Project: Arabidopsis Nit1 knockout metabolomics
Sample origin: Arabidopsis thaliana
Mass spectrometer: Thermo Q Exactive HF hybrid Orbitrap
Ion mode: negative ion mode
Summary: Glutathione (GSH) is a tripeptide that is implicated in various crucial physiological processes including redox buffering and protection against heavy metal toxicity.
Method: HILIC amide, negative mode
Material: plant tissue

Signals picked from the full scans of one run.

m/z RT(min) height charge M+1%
158.033 5.54 8.0e5 - -
140.009 5.54 5.5e5 - -
315.081 5.54 4.3e5 - -
355.125 5.54 3.1e5 - -
325.114 5.54 2.7e5 - -
250.072 5.55 1.9e6 1 12
132.867 5.55 7.3e5 - -
116.927 5.55 7.2e5 - -
220.032 5.55 5.8e5 - -
287.077 5.55 5.1e5 1 15
101.023 5.55 4.8e5 - -
645.258 5.55 4.5e5 1 39
193.013 5.55 4.2e5 - -
225.024 5.55 2.8e5 - -
282.062 5.55 2.8e5 - -
237.040 5.55 4.5e5 - -
478.088 5.55 4.0e5 1 19
365.124 5.55 3.6e5 1 24
372.115 5.55 3.0e5 - -
405.177 5.57 7.3e5 - -
319.067 5.58 2.5e6 1 15
99.008 5.58 2.2e6 - -
338.089 5.58 6.5e5 - -
91.002 5.58 2.0e6 - -
241.035 5.58 2.9e5 - -
129.018 5.59 3.0e6 1 6
315.109 5.59 3.6e5 1 17
146.965 5.59 3.4e5 - -
338.148 5.59 3.1e5 1 21
136.862 5.59 2.9e5 - -
112.984 5.60 3.4e5 - -
275.152 5.62 1.8e6 1 18
356.084 5.62 1.0e6 1 15
339.092 5.62 8.1e5 - -
174.012 5.62 3.1e5 1 22
435.057 5.62 2.7e5 - -
561.158 5.62 1.6e6 1 25
111.008 5.62 1.4e6 - -
132.867 5.62 1.2e6 - -
71.013 5.62 7.8e5 - -
134.864 5.62 7.4e5 - -
347.026 5.62 7.2e5 1 14
192.033 5.62 6.6e5 - -
534.139 5.62 5.3e5 - -
326.109 5.62 5.0e5 1 12
299.090 5.62 4.9e5 1 15
535.146 5.62 4.6e5 - -
209.066 5.62 4.6e5 - -
838.243 5.62 4.1e5 1 44
387.167 5.62 3.2e5 - -
384.061 5.62 2.7e5 - -
489.152 5.63 1.3e6 1 23
351.166 5.63 7.3e5 1 19
405.177 5.63 4.3e5 - -
216.877 5.64 3.8e5 - -
228.993 5.65 3.1e6 - -
464.279 5.65 1.4e6 1 21
145.013 5.65 5.7e5 1 8
133.050 5.65 5.4e5 - -
175.024 5.65 5.1e5 1 7
237.008 5.65 2.7e5 - -
544.168 5.66 3.3e6 1 24
508.099 5.66 1.4e6 1 19
498.162 5.66 5.7e5 1 23
565.193 5.66 2.9e5 1 29
236.005 5.68 3.3e6 - -
510.075 5.68 4.6e5 1 28
341.124 5.69 2.6e6 1 16
112.987 5.69 8.7e5 1 7
133.050 5.69 5.7e5 1 8
101.023 5.69 5.3e5 - -
473.203 5.69 5.0e5 1 21
407.110 5.69 4.6e5 1 24
221.066 5.69 3.7e5 - -
595.205 5.69 3.1e5 1 25
457.208 5.69 7.9e5 1 23
306.962 5.69 6.2e5 - -
206.049 5.69 5.4e5 - -
411.203 5.69 5.4e5 1 29
401.109 5.69 3.0e5 - -
413.084 5.69 2.8e5 - -
518.188 5.69 2.7e5 1 24
187.860 5.71 2.0e6 - -
214.880 5.71 1.3e6 - -
189.857 5.71 1.3e6 - -
162.838 5.71 8.9e5 - -
160.841 5.71 8.5e5 - -
195.810 5.71 6.1e5 - -
216.877 5.71 3.9e5 - -
197.807 5.72 7.3e5 - -
199.804 5.72 4.0e5 - -
420.073 5.73 1.7e6 - -
320.959 5.73 9.3e5 - -
194.927 5.73 7.9e5 - -
503.002 5.73 2.9e5 1 33
134.894 5.73 2.9e5 - -
424.038 5.73 1.8e6 - -
842.105 5.73 1.4e6 - -
843.099 5.73 1.3e6 1 31
74.989 5.73 5.1e5 - -
95.949 5.73 3.8e5 - -
409.726 5.73 3.6e5 - -
430.761 5.73 3.3e5 - -
74.990 5.73 3.3e5 - -
417.682 5.73 2.8e5 - -
96.959 5.74 3.5e6 - -
223.029 5.75 4.1e5 - -
105.014 5.75 2.3e6 - -
241.899 5.75 1.6e6 - -
178.036 5.75 1.1e6 - -
452.019 5.75 7.9e5 - -
518.013 5.75 7.8e5 1 18
95.951 5.75 7.6e5 - -
241.002 5.75 7.5e5 - -
105.262 5.75 6.7e5 - -
100.932 5.75 6.7e5 - -
105.510 5.75 6.1e5 - -
98.955 5.75 4.2e5 - -
315.885 5.75 4.1e5 - -
422.009 5.75 3.8e5 - -
105.513 5.75 3.7e5 - -
425.041 5.75 3.2e5 - -
186.855 5.75 3.1e5 - -
105.264 5.75 3.0e5 - -
488.033 5.75 2.8e5 - -
656.148 5.76 7.1e5 - -
224.005 5.76 3.2e5 - -
91.002 5.78 2.1e6 - -
623.163 5.78 1.6e6 1 29
593.152 5.78 9.6e5 1 33
71.013 5.78 5.7e5 - -
89.023 5.78 5.5e5 - -
686.159 5.78 2.7e5 1 44
135.011 5.79 5.4e5 1 4
132.867 5.80 3.5e5 - -
833.520 5.80 1.6e6 1 45
371.135 5.80 9.4e5 1 23
96.959 5.80 5.4e5 - -
429.177 5.80 4.0e5 1 26
175.060 5.80 3.3e5 - -
431.120 5.81 2.4e6 1 19
385.114 5.81 1.9e6 1 17
831.505 5.81 1.8e6 1 48
133.050 5.81 1.2e6 1 6
147.065 5.81 6.3e5 - -
203.013 5.81 3.7e5 - -
181.017 5.81 3.1e5 - -
325.078 5.81 2.9e5 1 9
87.007 5.81 2.7e5 - -
448.110 5.82 4.1e5 1 26
487.125 5.83 9.8e5 1 29
221.118 5.83 3.7e5 1 15
94.980 5.83 3.5e5 - -
498.162 5.84 2.4e6 1 23
129.018 5.84 2.3e6 1 6
544.168 5.84 2.0e6 1 25
223.025 5.84 1.9e6 - -
185.031 5.84 1.6e6 1 6
561.158 5.84 1.2e6 1 25
132.867 5.84 8.8e5 - -
133.013 5.84 8.2e5 1 6
241.899 5.84 8.1e5 - -
242.015 5.84 3.7e5 - -
534.139 5.84 3.7e5 - -
286.057 5.84 3.4e5 1 8
272.089 5.84 2.8e5 - -
173.008 5.85 3.3e6 1 8
228.037 5.85 1.2e6 1 8
94.980 5.85 1.2e6 - -
310.094 5.85 1.1e6 1 16
112.987 5.85 9.1e5 1 5
287.008 5.85 8.0e5 1 7
189.857 5.85 6.5e5 - -
347.026 5.85 3.9e5 - -
197.807 5.85 3.2e5 - -
225.061 5.85 2.7e5 - -
162.838 5.85 2.7e5 - -
214.880 5.86 1.0e6 - -
187.860 5.86 1.0e6 - -
216.877 5.86 3.5e5 - -
160.841 5.86 3.1e5 - -
197.066 5.87 2.9e6 1 7
129.018 5.87 2.1e6 1 7
179.055 5.87 1.1e6 1 7
535.146 5.87 4.2e5 1 22
142.025 5.87 3.2e5 - -
214.057 5.87 2.7e5 - -
460.132 5.87 8.3e5 1 19
132.867 5.87 8.1e5 - -
94.980 5.87 6.2e5 - -
134.864 5.87 5.4e5 - -
242.052 5.87 5.2e5 - -
187.037 5.87 4.1e5 - -
215.032 5.87 3.9e5 1 5
208.986 5.87 2.9e5 - -
161.045 5.87 2.8e5 - -
374.059 5.89 1.3e6 1 13
89.023 5.89 7.3e5 - -
191.019 5.90 2.1e6 - -
365.124 5.90 1.8e6 1 22
